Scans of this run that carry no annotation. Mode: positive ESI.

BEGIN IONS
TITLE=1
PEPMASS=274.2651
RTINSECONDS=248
81.048 2
88.058 17
88.107 1
94.871 1
102.070 4
102.951 1
103.077 1
106.067 13
110.052 1
117.981 1
136.992 1
138.988 1
140.882 2
143.996 1
146.118 1
152.930 1
158.913 1
165.018 1
166.972 2
176.932 2
180.932 1
186.038 1
188.020 1
195.937 1
200.121 2
212.232 1
217.075 2
228.094 2
230.237 7
248.980 2
251.899 2
256.253 22
257.255 5
258.279 2
259.910 1
274.264 100
END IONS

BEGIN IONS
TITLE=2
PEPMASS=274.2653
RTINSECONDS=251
83.000 1
84.062 1
84.943 1
85.082 1
88.057 20
89.059 1
99.967 1
102.073 6
104.053 2
106.068 12
118.047 1
125.944 1
127.937 1
141.006 1
178.995 1
212.226 2
213.225 1
222.984 1
228.221 1
230.234 3
231.239 1
250.864 1
256.253 27
256.986 1
257.259 5
257.868 1
272.139 1
274.266 100
END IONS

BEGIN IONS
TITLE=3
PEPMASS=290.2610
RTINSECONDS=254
80.926 7
84.942 23
88.055 54
90.956 9
109.060 8
137.116 12
148.929 13
158.913 7
160.940 8
162.884 12
164.910 12
175.130 13
178.890 13
232.884 9
242.238 100
243.083 6
244.237 11
246.234 6
252.862 14
272.249 19
287.074 9
290.260 46
END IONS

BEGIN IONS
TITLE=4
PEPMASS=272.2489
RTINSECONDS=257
84.941 16
86.041 12
88.056 41
90.958 7
95.067 7
96.908 4
100.056 23
102.072 12
103.045 7
106.068 35
125.008 9
160.910 5
162.995 4
169.884 7
186.215 13
187.012 7
214.968 7
224.929 8
226.236 6
227.083 6
228.226 4
228.924 7
230.238 14
231.026 5
232.912 7
247.041 4
250.935 5
254.239 100
256.253 63
257.254 15
261.061 4
272.247 4
END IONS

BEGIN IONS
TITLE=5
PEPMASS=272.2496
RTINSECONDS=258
83.065 7
84.941 13
85.081 9
86.042 11
88.057 14
99.969 7
100.056 47
104.050 18
106.073 15
112.972 7
125.075 8
127.057 6
134.925 7
147.018 6
150.925 9
154.900 7
160.905 6
186.206 9
189.029 5
196.089 8
197.854 10
204.927 9
210.946 8
212.128 5
214.912 6
224.226 18
228.226 6
230.238 20
247.010 7
254.237 100
255.124 12
255.241 34
256.252 44
257.254 7
270.314 9
272.247 36
END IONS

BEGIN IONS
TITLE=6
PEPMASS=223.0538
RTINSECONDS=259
101.933 32
114.074 17
148.998 30
151.022 26
158.952 27
190.989 58
198.983 15
207.025 75
208.015 34
208.997 100
221.114 29
END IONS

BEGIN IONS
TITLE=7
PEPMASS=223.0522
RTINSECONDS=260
84.938 9
116.958 11
122.933 6
130.871 11
135.030 8
138.967 7
162.990 8
176.870 10
181.971 10
184.839 9
190.951 11
190.988 44
191.998 9
207.020 83
209.001 100
209.995 13
210.994 13
END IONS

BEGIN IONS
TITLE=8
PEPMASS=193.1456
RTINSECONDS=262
79.035 10
91.034 10
105.027 10
107.030 35
116.979 7
135.027 100
136.034 8
154.110 12
188.904 5
END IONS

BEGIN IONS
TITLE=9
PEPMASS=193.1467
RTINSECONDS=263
78.028 5
88.971 6
107.031 31
118.933 8
130.050 13
131.010 4
132.889 9
135.029 100
142.001 9
156.019 7
158.905 6
180.946 8
193.145 5
END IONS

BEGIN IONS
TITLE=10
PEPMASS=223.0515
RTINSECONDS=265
84.943 24
96.061 11
98.956 13
107.030 11
114.927 11
121.021 18
134.927 15
135.072 12
151.004 10
151.028 10
155.955 12
162.959 15
164.968 7
169.018 10
176.965 25
177.942 10
189.010 7
190.988 92
191.992 20
194.977 10
198.984 6
207.021 66
208.018 18
208.999 100
209.998 47
210.996 23
212.007 10
213.924 10
214.199 17
END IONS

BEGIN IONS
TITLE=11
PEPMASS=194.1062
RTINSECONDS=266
85.927 6
98.989 7
107.031 56
108.035 5
122.005 9
124.975 5
134.059 4
134.990 7
135.028 100
136.032 15
136.065 6
136.125 3
137.055 5
154.059 5
166.112 6
180.052 5
182.074 5
END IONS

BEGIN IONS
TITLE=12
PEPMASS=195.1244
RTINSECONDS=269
77.018 6
98.042 11
99.000 4
107.031 37
122.060 4
132.914 10
135.028 100
136.032 11
141.124 6
143.910 5
159.076 7
167.044 7
170.973 7
193.044 6
END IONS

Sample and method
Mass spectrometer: maXis
Method: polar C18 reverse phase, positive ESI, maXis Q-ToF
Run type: blank
Title: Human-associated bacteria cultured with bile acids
